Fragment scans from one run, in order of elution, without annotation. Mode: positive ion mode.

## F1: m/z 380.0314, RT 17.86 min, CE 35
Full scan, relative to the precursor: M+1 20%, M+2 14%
311.939:999

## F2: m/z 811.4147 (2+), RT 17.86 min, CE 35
308.277:32 456.259:35 666.154:144 667.088:38 679.794:249 680.450:490 681.574:34 722.805:172 723.573:31 727.695:31 728.432:46 736.262:527 737.019:999 787.882:98 788.521:223 793.284:57 794.052:81 801.715:57 994.395:45 995.541:41 1065.506:84 1066.487:67 1164.469:162 1165.571:152 1166.588:43 1221.517:72 1222.451:72 1223.493:24

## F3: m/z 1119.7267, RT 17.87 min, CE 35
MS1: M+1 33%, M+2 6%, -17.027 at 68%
493.046:153 609.046:367 671.224:247 795.180:912 921.946:377 1048.542:107 1075.710:430 1097.231:999 1102.286:180

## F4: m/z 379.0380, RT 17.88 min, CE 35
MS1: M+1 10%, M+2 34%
309.995:321 310.986:999

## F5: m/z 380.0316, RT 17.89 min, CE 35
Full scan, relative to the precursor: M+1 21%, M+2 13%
311.936:999

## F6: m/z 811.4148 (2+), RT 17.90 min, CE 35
308.148:28 439.265:20 666.197:137 666.991:49 680.159:599 680.973:141 722.858:155 723.661:38 727.755:41 736.443:375 737.045:999 737.872:59 780.550:26 788.502:256 793.266:52 793.997:91 802.098:61 994.428:34 995.459:38 1065.453:48 1066.411:66 1067.436:21 1164.484:92 1165.503:190 1166.568:53 1221.453:35 1222.486:90 1223.609:35

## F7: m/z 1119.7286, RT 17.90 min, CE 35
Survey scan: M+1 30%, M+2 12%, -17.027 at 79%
510.200:333 828.768:300 916.874:999 1101.312:741

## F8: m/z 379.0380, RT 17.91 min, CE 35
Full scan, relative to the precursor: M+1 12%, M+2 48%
309.966:338 310.955:999

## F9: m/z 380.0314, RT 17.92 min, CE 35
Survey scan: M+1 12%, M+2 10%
311.880:999

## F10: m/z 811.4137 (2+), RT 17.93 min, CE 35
308.254:30 666.129:104 667.011:32 671.382:32 680.067:527 680.936:100 722.654:133 723.478:31 727.691:36 728.542:20 736.588:999 737.463:182 787.877:106 788.557:124 793.171:57 794.050:49 801.932:45 994.485:33 995.478:24 1065.446:85 1066.549:55 1164.529:167 1165.567:111 1166.598:30 1221.583:71 1222.581:53

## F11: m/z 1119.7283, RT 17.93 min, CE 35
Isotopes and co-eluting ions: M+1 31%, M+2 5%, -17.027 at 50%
358.188:403 602.493:734 621.300:731 672.974:986 769.185:999 927.775:381

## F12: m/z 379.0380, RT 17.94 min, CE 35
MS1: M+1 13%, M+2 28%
310.060:427 310.973:999

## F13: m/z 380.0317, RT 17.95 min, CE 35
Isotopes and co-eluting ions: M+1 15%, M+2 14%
311.981:999

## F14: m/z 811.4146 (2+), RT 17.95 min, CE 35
308.129:20 456.143:23 538.365:22 666.386:129 680.188:470 681.022:178 722.763:119 723.568:52 728.574:29 736.718:999 737.474:295 788.314:191 788.918:58 793.289:70 793.996:32 801.868:46 994.365:24 995.466:37 1065.398:40 1066.566:58 1164.440:98 1165.536:184 1166.648:61 1221.587:49 1222.607:57 1223.613:21

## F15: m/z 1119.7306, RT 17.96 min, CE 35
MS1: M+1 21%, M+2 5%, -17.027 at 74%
570.935:689 794.979:637 796.110:191 948.927:775 1029.747:609 1091.676:999

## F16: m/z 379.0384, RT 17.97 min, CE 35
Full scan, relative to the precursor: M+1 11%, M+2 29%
309.912:312 310.938:999

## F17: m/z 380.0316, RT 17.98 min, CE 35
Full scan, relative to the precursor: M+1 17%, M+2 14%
311.975:999

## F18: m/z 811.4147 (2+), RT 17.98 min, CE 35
456.139:36 666.128:188 667.033:52 679.842:333 680.613:507 722.629:135 723.493:52 727.933:80 736.290:609 737.026:999 737.882:85 787.891:83 788.581:206 793.294:86 794.030:54 801.742:79 802.452:27 994.497:33 995.304:33 1065.512:112 1066.471:98 1137.705:30 1164.537:171 1165.573:150 1166.531:50 1221.525:72 1222.550:80 1223.567:31

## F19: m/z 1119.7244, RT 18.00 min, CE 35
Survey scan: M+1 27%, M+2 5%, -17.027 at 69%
632.454:553 1087.618:999

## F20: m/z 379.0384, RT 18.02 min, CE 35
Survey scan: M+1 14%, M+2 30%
309.990:343 310.947:999

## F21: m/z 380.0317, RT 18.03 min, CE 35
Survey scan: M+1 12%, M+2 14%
311.943:999

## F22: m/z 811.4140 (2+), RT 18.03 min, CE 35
308.216:32 439.252:28 666.173:161 666.902:32 680.120:645 680.910:146 722.698:172 723.414:63 727.810:64 728.469:32 736.377:533 737.002:999 737.946:32 788.182:237 788.954:70 792.942:38 793.609:102 801.706:49 994.464:40 995.421:36 1065.513:88 1066.444:68 1164.471:160 1165.502:183 1166.601:61 1221.452:51 1222.482:88 1223.505:30

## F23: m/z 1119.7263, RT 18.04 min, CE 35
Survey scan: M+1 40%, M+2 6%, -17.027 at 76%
649.054:374 888.067:160 1075.593:999 1087.518:929 1101.449:411

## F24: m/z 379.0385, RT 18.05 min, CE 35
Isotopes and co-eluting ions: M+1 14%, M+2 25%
309.952:310 310.964:999

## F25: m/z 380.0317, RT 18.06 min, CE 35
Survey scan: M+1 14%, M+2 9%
311.919:999

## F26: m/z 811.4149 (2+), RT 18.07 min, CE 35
308.282:28 666.144:116 666.922:42 680.153:492 680.964:123 722.729:129 723.527:39 727.978:54 728.860:20 736.691:999 737.448:226 787.760:62 788.565:147 793.297:57 794.103:46 801.755:37 802.504:24 994.461:30 995.550:33 1065.457:50 1066.451:64 1067.492:21 1164.460:124 1165.513:156 1166.553:38 1221.439:41 1222.486:70 1223.513:21

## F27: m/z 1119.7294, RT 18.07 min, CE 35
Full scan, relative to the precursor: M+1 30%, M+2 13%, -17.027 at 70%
492.877:619 753.621:602 810.988:824 884.791:256 1052.428:842 1075.654:289 1091.582:999

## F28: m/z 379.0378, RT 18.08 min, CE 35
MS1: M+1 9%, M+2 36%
309.965:297 310.971:999

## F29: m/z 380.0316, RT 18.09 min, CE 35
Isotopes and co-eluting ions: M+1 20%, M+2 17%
311.925:999

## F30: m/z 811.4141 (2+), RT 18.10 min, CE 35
308.182:30 666.132:119 667.088:27 679.802:211 680.515:340 722.749:114 723.472:52 728.124:31 736.638:999 737.474:217 787.795:64 788.514:160 793.236:91 794.139:61 801.753:73 802.439:25 994.450:32 995.646:24 1065.460:59 1066.483:61 1164.542:119 1165.550:131 1166.507:49 1221.626:62 1222.679:65 1223.708:23

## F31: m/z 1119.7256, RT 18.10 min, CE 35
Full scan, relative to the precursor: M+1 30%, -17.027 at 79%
407.351:206 419.486:999 742.481:814 811.320:793 986.753:507 1006.579:244

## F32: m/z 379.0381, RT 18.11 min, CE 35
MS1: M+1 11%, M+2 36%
309.956:325 310.978:999

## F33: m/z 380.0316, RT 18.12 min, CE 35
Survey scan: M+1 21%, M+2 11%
311.887:999

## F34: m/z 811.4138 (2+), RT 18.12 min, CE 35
308.188:29 456.148:20 666.154:122 667.054:24 680.103:445 680.941:98 722.625:109 723.488:32 728.030:44 736.644:999 737.543:147 788.139:172 789.084:26 793.182:50 793.992:36 801.679:58 994.469:32 1065.471:53 1066.505:43 1164.491:124 1165.564:118 1166.752:31 1221.492:48 1222.619:56

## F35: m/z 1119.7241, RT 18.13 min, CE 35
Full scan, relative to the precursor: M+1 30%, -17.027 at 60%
582.682:894 613.497:174 763.493:688 775.337:999 796.286:390 957.090:805

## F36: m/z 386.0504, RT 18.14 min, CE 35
208.989:74 239.964:93 257.069:999 310.965:118

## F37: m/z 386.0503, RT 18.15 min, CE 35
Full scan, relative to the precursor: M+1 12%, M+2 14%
209.064:93 239.952:85 256.970:999 311.089:108

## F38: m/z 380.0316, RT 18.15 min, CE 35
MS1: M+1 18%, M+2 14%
311.938:999

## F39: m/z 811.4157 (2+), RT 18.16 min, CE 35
308.256:39 456.342:33 538.275:30 665.880:91 666.599:100 680.129:747 680.975:181 722.627:186 723.528:70 727.687:49 736.357:676 737.006:999 737.963:42 788.053:264 788.901:81 793.235:120 794.054:46 801.773:76 994.449:48 995.587:28 1065.525:89 1066.520:80 1164.527:249 1165.587:169 1166.532:57 1221.532:99 1222.535:85 1223.507:33

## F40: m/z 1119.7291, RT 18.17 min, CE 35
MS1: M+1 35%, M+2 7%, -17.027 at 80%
448.359:279 556.309:212 848.532:189 894.403:705 946.740:999 1083.390:256

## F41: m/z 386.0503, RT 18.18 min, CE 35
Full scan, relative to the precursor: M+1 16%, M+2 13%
208.937:84 239.881:89 257.076:999 311.047:100

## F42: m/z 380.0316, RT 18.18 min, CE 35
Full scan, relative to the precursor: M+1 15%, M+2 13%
311.968:999

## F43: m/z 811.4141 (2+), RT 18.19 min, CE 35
308.216:44 439.043:26 538.204:26 666.146:150 666.956:43 680.091:725 681.105:108 722.675:167 723.562:31 727.693:57 728.625:40 736.333:627 737.038:999 787.831:118 788.503:187 792.701:27 793.569:120 794.535:23 801.729:73 994.518:57 1065.475:83 1066.415:58 1164.450:190 1165.601:187 1166.608:61 1221.534:91 1222.634:68 1223.678:26

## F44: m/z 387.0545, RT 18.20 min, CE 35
208.986:66 210.122:71 239.983:65 240.972:85 257.002:647 258.019:999 310.925:30 311.982:145 369.089:38

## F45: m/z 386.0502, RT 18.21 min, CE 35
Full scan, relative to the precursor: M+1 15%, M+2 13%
209.023:91 240.066:82 257.006:999 311.024:110

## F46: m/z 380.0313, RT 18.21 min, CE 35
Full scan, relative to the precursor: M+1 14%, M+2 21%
311.959:999

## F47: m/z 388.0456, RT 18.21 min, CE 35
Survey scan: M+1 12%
208.990:32 210.905:54 241.894:75 257.034:57 258.952:999 313.090:106

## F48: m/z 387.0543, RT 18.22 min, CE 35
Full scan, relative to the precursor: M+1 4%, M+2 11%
208.986:98 210.043:76 239.934:62 241.011:85 257.085:632 258.103:999 311.110:31 312.000:161 369.055:31

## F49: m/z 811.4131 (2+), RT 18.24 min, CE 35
308.239:23 456.256:24 665.806:48 666.494:68 680.031:443 680.913:96 722.619:104 723.508:41 727.682:50 736.587:999 737.473:204 788.156:195 788.874:39 792.570:22 793.567:80 801.808:69 994.392:38 1065.420:86 1066.427:52 1164.582:150 1165.567:103 1166.592:29 1221.645:76 1222.650:50 1223.586:24

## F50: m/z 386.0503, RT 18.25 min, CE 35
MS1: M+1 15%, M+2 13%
209.046:93 240.051:98 257.001:999 311.007:109

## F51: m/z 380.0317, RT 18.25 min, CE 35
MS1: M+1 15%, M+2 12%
311.955:999

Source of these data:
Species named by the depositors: Brassica oleracea var. capitata
MS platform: LTQ-FT (Thermo Fisher Scientific)
This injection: organism: Brassica oleracea var. capitata; tissue: leaf; cultivar: K7-705
Data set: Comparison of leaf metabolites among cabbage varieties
